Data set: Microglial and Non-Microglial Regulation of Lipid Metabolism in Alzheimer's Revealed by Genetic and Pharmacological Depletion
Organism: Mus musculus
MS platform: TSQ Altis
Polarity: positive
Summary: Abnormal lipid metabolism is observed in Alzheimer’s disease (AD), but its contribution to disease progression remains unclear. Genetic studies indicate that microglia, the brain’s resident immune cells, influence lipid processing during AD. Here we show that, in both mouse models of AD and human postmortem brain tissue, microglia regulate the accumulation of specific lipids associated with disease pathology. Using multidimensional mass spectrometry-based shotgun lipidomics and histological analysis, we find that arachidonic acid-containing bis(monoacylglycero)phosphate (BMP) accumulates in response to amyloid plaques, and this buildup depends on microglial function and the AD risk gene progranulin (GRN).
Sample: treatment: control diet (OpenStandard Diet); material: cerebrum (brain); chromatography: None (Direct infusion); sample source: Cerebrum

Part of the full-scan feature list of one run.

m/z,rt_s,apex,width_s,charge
603.0,30,2.2e5,10,-
600.8,30,1.5e5,8,-
620.2,31,2.3e5,292,-
558.8,31,2.0e5,16,-
636.7,31,1.9e5,10,-
957.1,32,2.6e5,18,-
934.2,32,2.6e5,276,-
540.9,32,2.5e5,10,-
602.6,32,2.4e5,17,-
650.0,32,2.0e5,14,-
995.2,32,2.0e5,4,-
652.0,32,1.9e5,11,-
562.7,32,1.9e5,6,-
649.3,33,2.5e5,313,-
635.2,33,2.3e5,31,-
950.1,33,2.2e5,8,-
659.7,33,2.0e5,13,-
604.9,33,1.7e5,10,-
983.0,34,2.2e5,8,-
560.8,34,2.1e5,32,-
955.3,35,2.7e5,22,-
659.0,35,2.6e5,10,-
656.3,35,1.9e5,26,-
566.2,35,1.9e5,31,-
571.2,35,1.5e5,4,-
650.7,35,1.2e5,6,-
952.9,36,2.6e5,54,-
601.8,36,2.5e5,4,-
928.4,36,2.2e5,19,-
514.1,36,1.9e5,17,-
638.6,36,1.6e5,9,-
947.5,37,2.6e5,20,-
983.8,37,2.4e5,5,-
667.8,37,2.1e5,4,-
511.0,37,1.9e5,16,-
588.7,37,1.7e5,20,-
540.2,37,1.6e5,12,-
981.6,38,2.6e5,21,-
606.9,38,2.1e5,7,-
609.7,38,1.9e5,26,-
636.4,38,1.8e5,24,-
909.0,39,2.7e5,30,-
964.0,39,2.1e5,8,-
585.5,39,1.9e5,10,-
564.3,39,1.9e5,27,-
642.1,39,1.8e5,17,-
998.3,40,2.7e5,285,-
637.4,40,2.6e5,15,-
958.1,40,2.5e5,9,-
927.1,40,2.4e5,11,-
586.2,40,2.0e5,27,-
931.0,41,2.7e5,43,-
990.5,41,2.5e5,9,-
585.2,41,2.0e5,20,-
597.0,41,2.0e5,11,-
972.6,42,2.7e5,42,-
977.1,42,2.7e5,269,-
985.9,42,2.6e5,291,-
648.0,42,2.5e5,11,-
523.1,42,2.5e5,36,-
622.1,42,2.3e5,6,-
544.2,42,2.1e5,19,-
524.1,42,1.9e5,27,-
886.9,43,2.7e5,279,-
983.7,43,2.6e5,265,1
949.9,43,2.1e5,5,-
590.9,43,2.0e5,27,-
648.8,43,1.9e5,5,-
567.8,43,1.7e5,19,-
592.2,44,2.5e5,19,-
506.3,44,1.9e5,17,-
533.5,44,1.8e5,8,-
586.6,44,1.8e5,7,-
540.1,44,1.6e5,9,-
956.8,45,2.6e5,12,-
924.0,45,2.5e5,9,-
662.9,45,2.4e5,13,-
974.3,46,2.7e5,8,-
957.6,46,2.7e5,36,1
932.2,46,2.6e5,26,-
666.1,46,2.5e5,8,-
643.4,46,2.0e5,9,-
607.8,46,1.7e5,16,-
556.0,46,1.6e5,19,-
994.4,47,2.8e5,14,-
909.5,47,2.7e5,10,-
894.8,47,2.7e5,12,-
992.8,47,2.6e5,10,-
902.9,47,2.4e5,16,-
875.3,47,2.4e5,18,-
576.4,47,2.3e5,25,-
597.3,47,2.1e5,14,-
542.1,47,1.9e5,34,-
568.3,47,1.7e5,18,-
923.0,48,2.6e5,18,-
965.7,48,2.6e5,32,-
558.2,48,2.6e5,37,-
646.6,48,2.5e5,336,-
637.1,48,2.3e5,13,-
892.9,48,2.0e5,7,-
634.5,49,2.7e5,277,-
961.7,49,2.7e5,268,-
982.1,49,2.6e5,272,-
996.7,49,2.5e5,21,-
627.6,49,2.3e5,5,-
628.4,49,2.3e5,272,-
600.6,49,2.2e5,12,-
626.1,49,1.9e5,8,-
561.8,49,1.6e5,4,-
943.2,50,2.7e5,257,-
988.8,50,2.7e5,261,-
977.7,50,2.6e5,298,-
669.8,50,2.5e5,11,-
953.2,50,2.1e5,11,-
678.7,50,1.3e5,9,-
993.7,51,2.6e5,271,-
686.7,51,2.4e5,12,-
519.4,51,2.4e5,12,-
615.9,51,2.3e5,24,-
576.8,51,1.8e5,16,-
966.4,52,2.5e5,271,-
719.0,52,2.5e5,4,-
589.1,52,2.3e5,13,-
511.3,52,1.8e5,18,-
987.1,53,2.7e5,13,-
947.7,53,2.6e5,304,-
616.4,53,2.6e5,256,-
559.7,53,2.5e5,18,-
954.1,53,2.4e5,267,-
591.9,53,2.0e5,7,-
552.1,53,1.9e5,9,-
532.8,53,1.6e5,6,-
558.6,54,2.6e5,7,-
932.5,54,2.5e5,259,-
569.0,54,2.3e5,12,-
570.0,54,1.9e5,4,-
931.9,55,2.6e5,259,-
974.8,55,2.6e5,256,-
983.1,55,2.4e5,17,-
585.7,55,2.2e5,6,-
647.0,55,2.0e5,6,-
555.1,55,1.9e5,25,-
907.3,55,1.9e5,252,-
556.4,55,1.4e5,11,-
971.5,56,2.7e5,249,-
602.5,56,2.5e5,8,-
571.0,56,2.0e5,9,-
996.9,56,2.0e5,251,-
540.3,56,1.8e5,9,-
577.9,56,1.3e5,10,-
948.2,57,2.6e5,255,-
550.4,57,2.4e5,6,-
567.2,57,1.7e5,15,-
500.4,57,1.3e5,7,-
990.7,58,2.7e5,309,-
994.5,58,2.6e5,272,1
894.1,58,2.5e5,262,-
594.7,58,2.4e5,27,-
925.1,58,2.3e5,249,-
929.2,58,2.3e5,255,-
635.7,58,2.0e5,289,-
921.0,59,2.6e5,252,-
996.2,59,2.6e5,252,-
993.0,59,2.6e5,256,-
979.2,59,2.3e5,254,1
605.8,59,2.2e5,248,-
944.7,60,2.6e5,270,-
989.3,60,2.6e5,251,-
908.2,60,2.4e5,248,-
981.5,60,2.4e5,247,-
612.1,60,1.7e5,258,-
614.0,60,1.7e5,249,-
909.1,301,2.3e5,250,-
640.3,301,1.9e5,270,-
626.0,301,1.9e5,249,-
617.7,301,1.3e5,249,-
936.3,302,2.5e5,277,-
955.2,302,2.4e5,266,-
974.3,302,2.3e5,252,-
951.0,302,2.1e5,258,-
604.7,303,2.2e5,247,-
965.5,304,2.2e5,245,-
887.2,304,2.1e5,9,-
672.5,304,2.0e5,4,-
643.3,304,2.0e5,249,-
904.2,305,2.7e5,253,-
992.6,305,2.6e5,255,-
959.0,305,2.2e5,271,-
609.7,305,1.7e5,6,-
859.9,305,2.3e5,5,-
882.0,305,2.3e5,258,-
607.3,305,2.1e5,257,-
713.0,306,2.7e5,7,-
917.2,306,2.4e5,16,-
940.8,307,2.7e5,271,-
647.3,307,2.6e5,6,-
985.5,307,2.4e5,265,-
909.7,308,2.7e5,301,-
660.8,308,2.2e5,266,-
950.1,308,2.1e5,6,-
618.0,308,2.1e5,8,-
608.3,308,1.5e5,3,-
985.0,309,2.7e5,256,-
929.5,309,2.7e5,41,-
941.3,309,2.6e5,9,-
617.1,309,2.5e5,265,-
905.1,309,2.5e5,10,-
992.0,309,2.3e5,6,-
921.3,309,2.3e5,11,-
663.1,309,2.2e5,258,-
656.6,309,1.9e5,267,-
919.8,310,2.7e5,264,-
885.5,310,2.7e5,7,-
961.9,310,2.0e5,11,-
670.9,310,2.0e5,9,-
644.3,310,1.9e5,257,-
628.8,310,1.7e5,6,-
714.1,311,2.4e5,15,-
953.1,311,2.3e5,10,-
955.1,311,1.5e5,9,-
995.5,312,2.6e5,269,-
993.0,312,2.5e5,12,-
715.2,312,2.5e5,266,-
934.9,312,2.5e5,8,-
872.0,313,2.6e5,10,-
932.7,313,2.6e5,13,-
940.2,313,2.5e5,11,-
657.0,313,2.1e5,8,-
624.8,313,2.0e5,9,-
666.2,313,1.8e5,19,-
608.6,313,1.7e5,21,-
627.3,313,2.6e5,301,-
639.1,313,2.6e5,6,-
968.1,313,2.5e5,285,-
957.8,313,2.5e5,18,-
661.9,313,2.2e5,12,-
606.5,313,2.1e5,280,-
626.4,313,2.1e5,15,-
685.4,314,2.5e5,292,-
641.1,314,2.4e5,18,-
981.3,314,2.3e5,9,-
609.3,315,2.6e5,280,-
957.1,315,2.6e5,16,-
908.1,315,2.6e5,10,-
935.2,315,2.4e5,27,-
925.0,315,2.3e5,10,-
988.1,315,2.1e5,15,-
981.7,316,2.3e5,8,-
979.2,316,2.1e5,18,-
660.6,316,1.8e5,10,-
635.9,316,1.8e5,32,-
960.6,317,2.7e5,13,-
947.1,317,2.6e5,15,-
996.2,317,2.2e5,7,-
960.9,317,2.5e5,13,-
876.2,317,2.5e5,22,-
604.0,317,2.5e5,18,-
916.2,317,2.5e5,26,-
977.4,318,2.4e5,14,1
651.0,318,2.1e5,12,-
655.1,318,1.9e5,8,-
971.6,319,2.6e5,14,-
671.5,319,2.6e5,19,-
605.1,319,2.5e5,6,-
932.2,319,2.5e5,29,-
987.1,319,2.4e5,11,-
627.0,319,2.0e5,9,-
927.8,320,2.1e5,6,-
983.1,320,2.0e5,10,-
988.9,321,2.4e5,7,-
663.0,321,2.4e5,8,-
638.5,321,2.4e5,291,-
663.9,321,2.2e5,17,-
606.0,321,2.2e5,22,-
979.9,321,2.2e5,14,-
962.2,321,1.9e5,11,-
966.9,321,2.7e5,9,-
947.2,321,2.5e5,16,-
910.2,321,2.5e5,38,-
875.2,322,2.7e5,6,-
667.1,322,2.7e5,5,-
996.6,322,2.5e5,22,-
664.5,322,2.5e5,288,-
611.1,322,2.1e5,6,-
612.1,322,1.9e5,11,-
954.9,322,1.7e5,8,-
905.0,323,2.4e5,20,-
920.3,323,2.3e5,6,-
965.9,323,2.2e5,13,-
921.5,324,2.5e5,18,-
943.0,324,2.4e5,10,-
643.6,324,2.2e5,281,-
614.8,324,1.8e5,6,-
677.6,325,2.7e5,11,-
672.1,325,2.7e5,26,-
862.1,325,2.7e5,5,-
658.3,325,2.3e5,33,-
627.7,325,2.2e5,20,-
893.2,325,2.2e5,10,-
630.0,325,2.1e5,6,-
648.4,325,2.7e5,298,-
635.2,325,2.6e5,273,-
641.4,325,2.6e5,14,-
946.0,325,2.5e5,6,-
961.3,325,2.5e5,10,-
974.2,325,2.5e5,16,-
923.4,325,2.3e5,10,-
609.7,325,2.3e5,11,-
873.8,326,2.5e5,11,-
998.3,326,2.5e5,22,-
994.9,326,2.4e5,30,-
945.2,326,2.4e5,10,-
951.1,326,2.4e5,21,-
995.2,327,2.6e5,8,-
911.2,327,2.4e5,13,-
930.9,327,2.4e5,20,-
663.5,327,2.4e5,8,-
927.1,328,2.5e5,5,-
678.7,328,2.4e5,7,-
960.5,328,2.4e5,10,-
685.8,328,2.3e5,16,-
611.6,328,2.1e5,6,-
956.7,329,2.7e5,12,-
686.5,329,2.7e5,27,-
985.1,329,2.6e5,10,-
940.6,329,2.6e5,10,-
954.2,329,2.5e5,12,-
945.4,329,2.5e5,22,-
992.5,329,2.4e5,26,-
665.2,329,2.2e5,11,-
685.1,329,2.2e5,9,-
618.4,329,2.2e5,22,-
968.8,329,2.5e5,10,-
610.9,329,2.3e5,18,-
928.0,330,2.7e5,11,-
615.1,330,2.4e5,6,-
714.6,330,2.4e5,23,-
977.9,330,2.4e5,17,-
663.1,330,2.3e5,9,-
615.9,330,2.2e5,8,-
662.3,330,2.2e5,16,-
890.0,330,2.1e5,19,-
985.5,330,1.7e5,4,-
980.7,331,2.6e5,18,-
989.9,331,2.4e5,43,-
994.0,331,2.4e5,26,-
902.3,331,2.3e5,6,-
867.8,332,2.5e5,7,-
977.0,332,2.1e5,5,-
986.3,332,2.1e5,6,-
620.7,332,1.8e5,3,-
666.2,332,1.7e5,11,-
922.2,333,2.6e5,32,-
881.0,333,2.4e5,22,-
965.5,333,2.4e5,30,-
997.0,333,2.3e5,25,-
924.9,333,2.0e5,8,-
952.0,333,1.8e5,8,-
966.4,333,2.3e5,14,-
892.0,333,2.1e5,7,-
606.8,333,1.6e5,14,-
983.4,334,2.7e5,36,-
940.1,334,2.5e5,14,-
632.9,334,2.4e5,10,-
999.0,334,2.2e5,8,-
993.5,335,2.7e5,62,-
995.6,335,2.6e5,48,-
954.0,335,2.6e5,42,-
939.2,335,2.3e5,18,-
923.2,335,2.2e5,8,-
650.1,335,1.9e5,10,-
702.8,336,2.6e5,6,-
962.8,336,2.6e5,11,-
944.2,336,2.4e5,7,-
617.3,336,2.3e5,15,-
605.1,337,2.5e5,10,-
921.2,337,2.4e5,9,-
982.0,337,2.3e5,16,-
988.2,337,2.2e5,14,-
636.6,337,1.9e5,10,-
984.7,337,2.5e5,9,-
657.2,337,2.0e5,6,-
648.5,338,2.6e5,28,-
937.0,338,2.4e5,8,-
991.9,338,2.4e5,19,-
935.3,338,2.2e5,19,-
971.3,338,2.0e5,9,-
631.9,338,2.0e5,9,-
611.8,338,1.6e5,12,-
887.9,339,2.4e5,9,-
671.6,339,2.4e5,19,-
602.9,339,2.3e5,5,-
670.5,339,2.2e5,10,-
939.6,340,2.7e5,11,-
977.6,340,2.7e5,26,-
933.2,340,2.6e5,10,-
924.6,341,2.7e5,26,-
956.1,341,2.7e5,14,-
996.1,341,2.3e5,5,-
888.9,341,2.2e5,14,-
